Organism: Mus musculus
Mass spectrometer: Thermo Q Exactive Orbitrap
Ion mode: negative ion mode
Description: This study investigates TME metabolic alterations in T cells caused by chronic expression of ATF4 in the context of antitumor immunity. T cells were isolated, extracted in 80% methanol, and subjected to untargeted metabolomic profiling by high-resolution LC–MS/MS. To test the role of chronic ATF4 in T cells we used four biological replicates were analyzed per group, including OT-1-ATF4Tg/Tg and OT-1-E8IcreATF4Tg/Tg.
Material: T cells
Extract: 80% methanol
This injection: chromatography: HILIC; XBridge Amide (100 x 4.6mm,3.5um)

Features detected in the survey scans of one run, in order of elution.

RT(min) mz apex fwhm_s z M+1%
9.72 164.039 2.9e4 14 - -
9.72 116.079 2.9e4 32 - -
9.72 192.034 2.7e4 32 - -
9.72 124.004 2.6e4 7 - -
9.75 228.028 8.6e4 22 - -
9.75 119.031 6.6e4 67 - -
9.75 168.025 5.9e4 15 - -
9.75 261.073 4.8e4 18 - -
9.75 173.004 4.7e4 20 - -
9.75 141.011 4.5e4 10 - -
9.75 135.895 3.7e4 62 - -
9.75 78.986 3.1e4 54 - -
9.75 319.130 2.8e4 25 - -
9.75 116.929 2.6e4 24 - -
9.78 177.040 2.0e5 764 - -
9.78 166.028 1.7e5 15 - -
9.78 116.076 1.4e5 169 - -
9.78 128.040 1.2e5 72 - -
9.78 212.054 1.1e5 17 - -
9.78 126.905 1.1e5 72 - -
9.78 170.043 1.0e5 19 - -
9.78 186.017 9.4e4 19 - -
9.78 119.039 8.8e4 138 - -
9.78 156.998 6.9e4 24 - -
9.78 129.061 6.8e4 118 - -
9.78 208.934 6.6e4 15 - -
9.78 166.984 6.3e4 29 - -
9.78 293.176 2.7e4 56 - -
9.80 240.135 4.2e4 94 - -
9.80 227.005 4.0e4 37 - -
9.80 226.039 3.6e4 19 - -
9.80 203.983 3.5e4 13 - -
9.80 267.233 3.4e4 15 - -
9.83 89.113 4.1e5 10 - -
9.83 130.243 2.7e5 17 - -
9.83 89.015 1.8e5 30 - -
9.83 188.010 7.1e4 15 - -
9.83 275.053 6.8e4 13 - -
9.83 141.056 3.7e4 18 - -
9.83 238.093 3.4e4 13 - -
9.83 184.061 3.4e4 77 - -
9.83 126.936 2.7e4 10 - -
9.86 88.937 2.6e5 10 - -
9.86 88.936 2.6e5 19 - -
9.86 130.071 1.1e5 52 - -
9.86 116.203 8.8e4 18 - -
9.86 128.188 7.6e4 20 - -
9.86 131.076 4.9e4 10 - -
9.86 119.171 4.7e4 17 - -
9.86 129.210 4.4e4 13 - -
9.86 664.119 4.2e4 12 - -
9.86 116.058 3.8e4 102 - -
9.86 89.201 3.7e4 17 - -
9.86 131.229 3.5e4 13 - -
9.86 208.073 3.3e4 51 - -
9.86 156.103 2.5e4 10 - -
9.89 89.047 2.6e5 37 - -
9.89 130.062 2.1e5 18 - -
9.89 112.052 3.4e4 40 - -
9.89 315.254 3.3e4 22 - -
9.89 132.030 2.8e4 22 - -
9.89 267.072 2.6e4 22 - -
9.92 111.009 1.3e5 15 - -
9.92 89.034 1.1e5 20 - -
9.92 129.032 5.4e4 32 - -
9.92 86.025 3.6e4 40 - -
9.92 128.051 2.9e4 12 - -
9.92 128.019 2.9e4 45 - -
9.92 89.008 2.7e4 29 - -
9.92 113.061 2.6e4 22 - -
9.92 200.048 2.4e4 17 - -
9.94 99.020 8.4e4 67 - -
9.94 133.030 7.2e4 5 - -
9.94 158.912 3.7e4 22 - -
9.94 145.041 3.0e4 18 - -
9.94 94.030 2.3e4 15 - -
9.97 71.014 3.1e5 8 - -
9.97 215.017 1.0e5 18 - -
9.97 133.054 9.1e4 10 - -
9.97 243.062 7.9e4 18 - -
9.97 185.082 7.4e4 269 - -
9.97 190.973 6.0e4 7 - -
9.97 252.973 4.6e4 15 - -
9.97 131.066 4.6e4 47 - -
10.00 133.007 2.4e5 10 - -
10.00 289.017 1.4e5 7 - -
10.00 132.996 1.4e5 22 - -
10.00 133.003 9.9e4 7 - -
10.00 133.024 9.4e4 30 - -
10.00 230.991 4.7e4 18 - -
10.00 220.119 4.7e4 22 - -
10.00 320.092 3.4e4 17 - -
10.00 136.991 2.9e4 37 - -
10.00 232.082 2.6e4 15 - -
10.03 132.853 1.2e5 7 - -
10.03 128.042 3.5e4 13 - -
10.03 201.088 2.9e4 18 - -
10.06 89.022 4.6e5 37 - -
10.06 165.075 4.3e5 318 - -
10.06 260.112 3.6e4 67 - -
10.06 180.042 3.1e4 35 - -
10.06 216.028 3.0e4 18 - -
10.06 175.072 3.0e4 42 - -
10.06 170.082 2.8e4 22 - -
10.08 144.045 2.5e5 8 - -
10.08 127.051 2.4e5 283 - -
10.08 89.048 2.4e5 10 - -
10.08 253.093 1.3e5 254 - -
10.08 89.015 1.2e5 10 - -
10.08 403.556 1.0e5 10 - -
10.08 147.045 7.1e4 15 - -
10.08 324.094 5.6e4 22 - -
10.08 171.139 5.2e4 72 - -
10.08 90.031 5.0e4 18 - -
10.08 120.067 4.8e4 64 - -
10.08 163.080 3.3e4 25 - -
10.08 220.887 3.1e4 13 - -
10.08 147.012 2.8e4 33 - -
10.11 130.083 4.0e5 32 - -
10.11 130.127 1.6e5 10 - -
10.11 144.078 7.1e4 23 - -
10.11 116.105 5.6e4 50 - -
10.11 195.114 5.3e4 149 - -
10.11 132.067 4.3e4 37 - -
10.11 187.051 3.8e4 50 - -
10.11 134.054 3.0e4 10 - -
10.11 129.095 3.0e4 42 - -
10.14 125.036 2.8e5 346 - -
10.14 133.055 2.6e5 22 - -
10.14 83.025 1.2e5 283 - -
10.14 136.007 4.0e4 12 - -
10.14 213.186 2.9e4 13 - -
10.14 124.003 2.6e4 22 - -
10.17 71.014 3.1e5 12 - -
10.17 133.021 3.0e5 28 - -
10.17 89.002 2.2e5 23 - -
10.17 132.998 1.5e5 7 - -
10.17 133.025 1.5e5 8 - -
10.17 289.018 1.4e5 8 - -
10.17 72.993 1.3e5 28 - -
10.17 128.030 9.6e4 20 - -
10.17 304.992 8.8e4 8 - -
10.17 231.032 8.3e4 23 - -
10.17 130.098 7.7e4 27 - -
10.17 119.030 7.5e4 28 - -
10.17 274.025 5.7e4 7 - -
10.17 152.035 3.2e4 42 - -
10.19 267.035 2.3e5 8 - -
10.19 275.021 2.0e5 8 - -
10.19 260.161 4.0e4 89 - -
10.22 133.175 2.2e5 13 - -
10.22 133.032 1.8e5 10 - -
10.22 132.852 1.4e5 13 - -
10.22 133.022 1.3e5 28 - -
10.22 116.067 1.3e5 52 - -
10.22 130.104 9.9e4 17 - -
10.22 128.030 9.9e4 27 - -
10.22 613.163 7.3e4 8 - -
10.22 129.051 6.4e4 10 - -
10.22 635.144 5.0e4 10 - -
10.22 318.023 4.0e4 10 - -
10.22 108.045 3.9e4 37 - -
10.22 192.088 3.7e4 37 - -
10.22 234.098 3.6e4 37 - -
10.22 195.077 2.9e4 40 - -
10.25 120.038 4.2e5 7 - -
10.25 130.082 4.1e5 45 - -
10.25 112.040 1.1e5 327 - -
10.25 172.002 1.1e5 22 - -
10.25 491.085 6.5e4 15 - -
10.25 157.123 5.6e4 92 - -
10.25 152.064 5.4e4 57 - -
10.25 128.053 3.0e4 12 - -
10.25 112.016 2.5e4 12 - -
10.28 153.067 1.0e5 237 - -
10.28 171.078 7.1e4 47 - -
10.28 198.150 4.4e4 114 - -
10.28 319.130 3.1e4 25 - -
10.28 293.176 2.9e4 17 - -
10.28 158.061 2.7e4 85 - -
10.28 89.040 2.4e4 23 - -
10.31 146.025 9.4e4 20 - -
10.31 156.998 7.4e4 17 - -
10.31 227.005 4.7e4 90 - -
10.31 205.072 3.2e4 12 - -
10.33 89.002 2.7e5 47 - -
10.33 308.072 2.3e5 20 1 21
10.33 133.056 1.8e5 12 - -
10.33 132.974 1.7e5 12 - -
10.33 156.028 1.4e5 20 - -
10.33 89.015 1.4e5 25 - -
10.33 130.071 8.1e4 27 - -
10.33 513.067 4.4e4 10 - -
10.33 169.098 4.1e4 154 - -
10.33 143.083 3.3e4 10 - -
10.33 315.254 3.1e4 17 - -
10.33 130.999 2.9e4 13 - -
10.33 132.012 2.6e4 28 - -
10.36 344.032 2.2e5 18 - -
10.36 328.058 1.8e5 18 - -
